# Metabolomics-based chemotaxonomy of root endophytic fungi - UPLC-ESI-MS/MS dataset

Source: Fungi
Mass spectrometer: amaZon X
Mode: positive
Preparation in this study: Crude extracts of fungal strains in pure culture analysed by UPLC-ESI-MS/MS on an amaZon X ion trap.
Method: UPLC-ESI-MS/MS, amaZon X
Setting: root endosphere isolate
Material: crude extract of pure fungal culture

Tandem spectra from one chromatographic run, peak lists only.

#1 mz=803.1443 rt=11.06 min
ProductMz: 785.297,783.314,774.305,773.273,772.351,771.307,770.324,753.307,746.346,745.339,744.297,743.310,742.332,741.331,740.326,716.370,715.287,639.099,638.197,637.145,567.146,431.125,430.168,429.155,428.147,427.141,400.108,398.140
Relative: 4,7,15,56,41,100,82,6,4,5,5,9,18,25,7,8,14,7,15,18,5,17,42,6,13,10,12,5

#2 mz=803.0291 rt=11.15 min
ProductMz: 785.256,784.358,783.278,782.284,774.281,773.287,772.313,771.311,770.308,755.357,753.297,752.270,745.320,744.330,743.315,742.306,741.286,740.287,716.361,715.369,639.198,638.135,637.182,629.218,626.266,624.130,611.174,608.095,567.196,431.043,430.125,429.110,428.133,427.114,400.114,398.100
Relative: 5,6,5,5,16,59,33,100,82,4,6,7,7,5,13,11,20,5,8,10,8,24,34,4,5,7,4,4,5,7,41,6,11,9,7,6

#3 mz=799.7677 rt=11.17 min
ProductMz: 785.180,782.303,771.318,770.294,769.331,768.371,752.329,741.293,740.316,638.161,637.140,635.196,626.149,608.108,607.148,596.164,427.193,398.189
Relative: 4,6,25,100,6,7,9,15,14,12,29,4,4,8,8,4,10,5

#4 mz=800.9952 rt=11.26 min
ProductMz: 786.292,785.270,783.352,782.328,772.274,771.264,770.279,769.310,768.325,753.314,752.269,742.311,741.294,740.273,639.197,638.192,637.180,635.174,626.166,625.149,624.161,608.027,607.138,429.133,428.206,427.185
Relative: 6,7,4,8,13,70,100,9,7,6,12,7,18,7,9,40,46,5,7,4,14,5,6,6,10,17

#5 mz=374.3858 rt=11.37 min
ProductMz: 357.186,356.193,347.221,346.245,344.231,200.046,184.112,177.138,175.141,170.064,144.087
Relative: 22,100,7,29,7,5,5,6,16,6,5

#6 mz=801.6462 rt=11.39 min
ProductMz: 786.402,785.300,784.373,783.237,782.341,773.311,772.318,771.295,770.271,769.330,753.360,752.306,742.315,741.273,676.253,652.167,640.135,639.164,638.159,637.153,627.120,626.188,625.151,624.145,608.132,599.206,597.144,596.139,594.188,590.195,430.163,429.132,428.137,427.145,426.224
Relative: 4,10,4,13,14,10,26,73,100,9,11,17,10,11,4,7,6,13,66,74,4,13,7,22,9,5,5,6,4,5,8,5,7,28,10

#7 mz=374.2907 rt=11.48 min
ProductMz: 357.196,356.189,347.247,346.207,328.163,200.057,184.099,177.155,175.142,170.078,144.073
Relative: 24,100,5,30,5,8,4,5,13,8,5

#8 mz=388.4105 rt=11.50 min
ProductMz: 371.178,370.187,361.182,360.234,346.152,252.081,219.119,217.238,200.164,191.142,189.138,184.052,170.022,144.021
Relative: 30,100,14,86,4,5,5,5,8,20,15,11,11,5

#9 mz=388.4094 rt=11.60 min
ProductMz: 371.217,370.196,369.186,361.165,360.206,219.123,217.268,191.141,189.156,184.066,170.059
Relative: 15,100,6,13,60,5,4,14,6,7,8

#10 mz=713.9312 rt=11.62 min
ProductMz: 697.328,696.389,695.507,695.185,694.353,684.178,683.244,682.371,682.177,680.125,679.350,678.416,678.166,677.107,676.444,669.238,667.291,666.273,665.336,643.324,616.317,615.365,452.375,438.355,437.302,436.305,435.333,423.237,397.230,393.404,381.230,355.244,341.181,324.259,323.264,295.276
Relative: 11,20,13,32,30,10,14,14,26,12,14,9,11,10,10,12,19,13,10,11,11,27,17,16,77,25,100,10,11,13,15,17,16,16,40,12

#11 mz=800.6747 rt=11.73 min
ProductMz: 786.308,785.288,784.276,783.354,782.266,780.354,771.320,770.286,769.321,768.347,755.331,753.312,752.315,741.312,740.287,652.201,640.179,639.180,638.145,637.177,635.112,627.233,626.186,625.140,624.130,623.101,622.204,608.189,607.164,594.155,590.193,576.154,429.141,428.108,427.138,397.086
Relative: 10,22,8,10,15,6,41,85,11,11,5,15,28,7,7,7,6,15,69,100,11,6,13,7,19,5,5,15,9,10,12,7,11,7,30,7

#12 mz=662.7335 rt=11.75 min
ProductMz: 660.265,646.244,645.406,644.255,643.296,627.264,625.416,619.189,618.300,617.235,615.321,609.263,608.206,607.382,603.253,596.197,571.339,552.320,551.322,550.299,549.249,544.270,543.302,531.382,496.242,495.253,450.209,449.274,396.172,373.113,355.070,337.085,336.160,307.000,236.064,218.098
Relative: 9,13,19,26,47,24,12,12,23,44,9,12,9,46,15,13,9,12,70,24,100,11,19,10,10,33,11,29,17,11,10,11,78,11,14,9

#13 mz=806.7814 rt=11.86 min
ProductMz: 647.253,646.242,645.264,563.220,546.217,545.211,402.212,385.148,384.141,284.107,266.098
Relative: 6,31,100,4,10,30,6,19,97,6,9

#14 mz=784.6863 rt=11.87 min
ProductMz: 766.058,765.376,764.463,756.404,755.482,754.393,753.271,748.516,725.380,720.224,719.210,709.312,706.380,656.383,604.523,541.190,540.903,524.205,523.240,495.200,494.560,411.116,362.128,338.273,263.060,262.100,245.117,244.082,234.132
Relative: 6,10,6,11,6,8,8,8,5,4,7,6,4,10,4,12,9,5,16,12,5,4,13,4,9,100,6,30,11

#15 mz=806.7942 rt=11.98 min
ProductMz: 776.390,775.312,647.291,646.203,645.275,638.146,546.214,545.193,402.124,385.156,384.149,266.063
Relative: 5,5,9,32,100,5,5,37,6,21,78,8

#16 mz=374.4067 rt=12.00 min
ProductMz: 357.167,356.189,347.191,346.207,200.094,177.175,175.138,170.072
Relative: 16,100,6,29,6,6,13,7

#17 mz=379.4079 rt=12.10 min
ProductMz: 323.213,310.203,309.213,297.256,296.174,295.181,293.192,283.250,281.211,271.191,269.279,267.168,255.151,254.129,253.159,251.148,239.192,227.127,225.116,215.229,213.131,211.158,201.145,199.088,187.100,185.097,183.096,171.085,163.105,161.131,159.136,157.081,149.116,147.160,145.080,143.094
Relative: 15,18,79,8,12,54,13,13,18,8,8,13,10,10,100,11,16,11,10,8,24,8,11,32,7,14,9,18,7,8,27,15,8,11,28,12

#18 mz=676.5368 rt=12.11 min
ProductMz: 659.298,658.264,657.322,648.344,647.467,639.385,633.294,632.251,631.311,630.365,629.294,614.163,613.289,604.369,587.212,586.331,585.437,585.265,564.228,563.284,562.201,550.264,549.205,481.294,464.195,463.209,450.228,449.267,354.009,351.163,350.169,337.166,336.100,232.016,219.118,218.098
Relative: 6,21,37,5,10,8,6,29,52,12,11,6,17,7,5,8,5,16,12,79,7,9,46,14,8,28,10,19,7,7,60,14,100,5,9,9

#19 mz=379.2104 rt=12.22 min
ProductMz: 323.223,310.269,309.229,297.197,296.140,295.206,293.185,283.204,271.212,269.192,267.108,255.141,254.157,253.149,251.157,241.089,239.127,225.135,215.143,213.138,211.140,201.164,199.113,197.056,189.135,187.140,185.039,183.099,173.101,171.087,159.128,157.096,147.055,145.075,142.061,131.033
Relative: 10,10,81,18,9,40,54,11,16,20,12,9,11,100,43,9,33,16,9,21,12,12,15,26,13,10,20,9,18,95,79,35,9,21,13,12

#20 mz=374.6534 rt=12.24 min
ProductMz: 357.176,356.201,347.216,346.220,200.068,184.101,177.176,175.169,170.029
Relative: 26,100,8,27,7,4,7,17,6

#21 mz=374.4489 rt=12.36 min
ProductMz: 357.194,356.201,347.166,346.217,251.189,249.144,205.182,200.075,184.045,177.127,175.150,170.054,144.001
Relative: 29,100,5,31,5,8,5,8,4,6,15,7,4

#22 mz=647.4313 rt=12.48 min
ProductMz: 631.292,630.253,629.292,620.345,619.328,611.284,605.296,604.267,603.271,602.328,601.291,591.370,586.282,585.276,583.283,576.228,575.331,558.328,557.321,516.356,501.310,500.302,441.327,415.255,396.181,385.213
Relative: 11,33,84,5,15,11,12,41,100,6,24,5,8,17,4,4,11,10,24,5,5,10,9,5,11,4

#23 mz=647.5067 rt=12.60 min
ProductMz: 631.279,630.294,629.288,620.181,619.382,618.253,612.349,611.268,605.277,604.270,603.272,602.354,601.332,591.326,586.252,585.288,583.330,576.300,575.277,559.240,558.378,557.331,506.353,500.300,442.267,441.318,405.183,396.182,387.176,385.190,329.200
Relative: 18,41,71,5,8,4,4,9,12,44,100,6,21,6,8,13,8,8,10,5,10,34,4,7,6,27,5,11,4,9,5

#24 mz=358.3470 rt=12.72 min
ProductMz: 341.190,340.198,331.186,330.199,317.220,274.159,231.168,213.143,205.156,189.117,187.169,184.059,177.185,175.116,168.095,163.149,153.996,128.033
Relative: 27,100,15,62,4,4,8,7,8,6,5,8,14,14,11,4,10,7

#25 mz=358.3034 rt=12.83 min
ProductMz: 341.201,340.177,339.249,339.084,338.232,331.183,330.198,329.148,328.219,312.100,310.212,302.117,288.155,281.130,274.075,261.989,248.110,231.136,213.206,205.195,203.154,189.070,187.108,184.083,182.099,177.131,175.156,173.117,168.101,166.023,163.124,154.060,147.088,128.056,126.080
Relative: 19,100,6,13,23,6,86,21,32,6,4,8,7,6,8,4,4,6,10,11,6,7,7,9,10,9,14,4,16,5,6,16,5,7,6

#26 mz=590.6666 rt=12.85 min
ProductMz: 573.400,571.291,554.353,553.342,429.346,412.337,411.325,394.171,393.158,382.208,381.152,323.209,322.814,322.151,268.169,209.096
Relative: 5,5,11,39,18,14,100,6,42,4,10,9,5,44,7,6

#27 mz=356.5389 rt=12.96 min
ProductMz: 339.175,338.169,329.175,328.178,310.190,299.221,283.066,282.233,281.215,182.082,175.116,169.125,168.103,166.067
Relative: 14,44,20,100,6,5,4,4,12,4,6,4,7,4

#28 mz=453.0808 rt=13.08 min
ProductMz: 451.370,450.052,436.191,434.343,433.930,433.341,433.019,432.316,431.498,431.012,413.244,411.195,325.125,313.339,312.368,311.233,309.145,295.094
Relative: 4,4,6,5,6,6,11,11,7,6,19,28,18,16,100,5,34,12

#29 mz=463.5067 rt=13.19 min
ProductMz: 445.282,440.773,356.166,355.188
Relative: 11,4,24,100

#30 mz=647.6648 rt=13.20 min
ProductMz: 631.235,630.321,629.298,628.341,620.257,619.272,612.319,611.359,606.378,605.329,604.250,603.282,602.323,601.324,591.315,587.271,585.282,576.296,575.263,558.292,557.260,506.288,500.312,442.387,441.287,397.182,396.232,385.148,329.089,291.100
Relative: 10,39,68,5,10,12,11,24,5,9,30,100,5,13,8,6,15,6,9,10,23,6,7,5,20,4,12,5,5,5

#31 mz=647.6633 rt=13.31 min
ProductMz: 631.383,630.266,629.266,620.279,619.316,612.280,611.379,605.305,604.238,603.283,602.397,601.349,591.470,585.264,575.323,558.259,557.293,527.358,506.288,500.305,442.316,441.300,396.208,385.269
Relative: 10,39,75,5,20,7,16,11,30,100,10,16,11,19,9,13,22,8,5,9,7,12,9,8

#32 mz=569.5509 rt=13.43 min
ProductMz: 560.842,555.269,553.416,552.459,552.279,551.908,551.401,551.203,550.236,536.275,534.425,533.243,524.205,523.244,522.250,513.171,505.358,495.401,493.303,490.116,483.148,472.021,469.285,424.183,423.258,422.185,413.194,398.027,388.713,388.218,385.209,378.211,371.205,341.317,328.207,287.066
Relative: 17,10,36,30,23,11,25,51,32,11,19,12,18,14,15,13,10,10,9,9,11,10,11,14,25,100,11,13,22,17,10,11,30,11,9,49

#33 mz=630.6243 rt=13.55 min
ProductMz: 628.358,613.284,612.258,611.341,610.464,604.340,603.323,601.198,600.291,596.396,595.363,593.375,586.370,585.280,583.325,580.236,579.156,574.358,573.381,567.260,500.308,499.321,490.254,468.315,467.294,450.244,449.296,397.209,396.186,378.256,377.196,337.181,335.222,322.266,317.292,203.082
Relative: 5,24,19,42,19,9,33,58,4,20,62,7,11,23,5,11,12,6,15,5,9,4,14,8,26,6,22,28,100,5,4,6,6,6,5,4

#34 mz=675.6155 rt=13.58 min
ProductMz: 659.332,658.284,657.349,655.434,649.374,648.401,647.372,640.354,639.310,633.327,632.315,631.334,630.425,629.359,618.434,617.423,614.329,613.297,612.341,603.322,587.378,586.373,585.344,528.374
Relative: 7,29,70,4,4,5,10,6,9,9,38,100,8,14,13,41,7,16,5,7,4,7,21,8

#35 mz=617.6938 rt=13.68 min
ProductMz: 605.366,604.616,601.306,599.227,589.164,574.385,573.336,571.276,570.178,529.461,522.179,504.085,476.224,463.772,433.179,421.320,421.062,409.373,409.199,395.031,394.202,393.193,392.740,391.334,382.212,352.147,339.210,335.224,329.991,323.209,322.146,311.203,293.175,284.147,238.241,209.140
Relative: 37,20,33,18,42,35,22,24,20,60,23,24,24,35,17,54,26,35,55,17,27,100,17,23,26,17,17,23,21,26,48,32,34,19,24,32

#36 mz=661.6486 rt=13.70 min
ProductMz: 659.422,644.180,643.373,642.371,630.185,628.265,627.298,626.389,625.382,619.197,618.408,617.186,615.362,610.116,561.100,551.245,549.312,537.427,514.244,505.176,495.262,490.358,489.406,449.210,412.196,396.181,383.431,381.328,378.142,354.234,337.206,336.083,329.178,263.204,253.058,218.101
Relative: 20,29,96,39,34,37,17,22,32,18,25,55,26,21,21,41,62,19,22,20,38,23,49,51,35,46,17,33,18,43,21,100,17,17,17,18

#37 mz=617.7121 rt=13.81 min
ProductMz: 601.357,600.266,599.278,598.295,595.175,590.249,589.256,581.232,576.030,572.225,517.473,477.318,476.228,437.110,422.122,421.225,410.246,409.202,408.975,405.157,395.289,394.231,393.205,323.139,322.161,309.248,308.372,307.290,296.172,294.181,209.039,181.141
Relative: 9,11,16,9,5,5,7,4,4,5,6,5,7,7,16,100,5,12,7,5,16,11,22,22,81,5,12,9,10,15,15,6

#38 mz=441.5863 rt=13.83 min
ProductMz: 424.387,423.379,406.314,405.295,398.365,339.264,328.381,316.088,303.249,299.259,287.246,285.233,269.326,257.231,247.212,243.146,235.088,233.164,229.126,217.194,215.131,207.194,191.222,189.044,187.131,179.084,175.183,163.103,161.117,159.122,149.068,147.115,142.116,135.110,133.110,121.161
Relative: 44,88,18,41,17,25,15,22,26,16,95,80,39,17,66,22,57,100,32,25,45,25,58,46,40,20,17,37,16,43,28,50,17,42,23,23

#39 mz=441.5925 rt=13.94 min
ProductMz: 438.272,425.248,424.337,424.048,423.352,422.348,410.194,409.246,407.308,405.287,399.449,394.257,393.215,385.803,366.354,359.257,345.156,340.414,328.077,327.234,325.177,315.108,287.158,271.216,270.252,257.099,245.145,236.204,233.134,230.995,230.091,217.265,187.188,175.133,173.149,145.053
Relative: 10,11,33,21,100,32,14,10,9,9,13,10,12,9,15,10,12,10,9,14,17,12,11,13,13,11,10,12,13,12,9,11,14,10,9,16

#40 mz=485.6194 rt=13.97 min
ProductMz: 475.704,469.372,467.302,467.079,466.382,464.340,453.289,452.275,450.216,449.295,443.242,442.284,441.132,440.337,430.164,429.332,427.472,427.253,419.240,411.229,409.316,408.327,407.262,403.377,386.026,375.212,359.085,344.148,332.191,329.320,315.184,305.153,303.291,269.209,249.050,227.223
Relative: 17,24,50,19,100,29,32,43,24,18,74,22,23,28,21,23,40,47,20,20,29,38,33,17,24,18,22,18,18,20,69,61,20,17,20,29
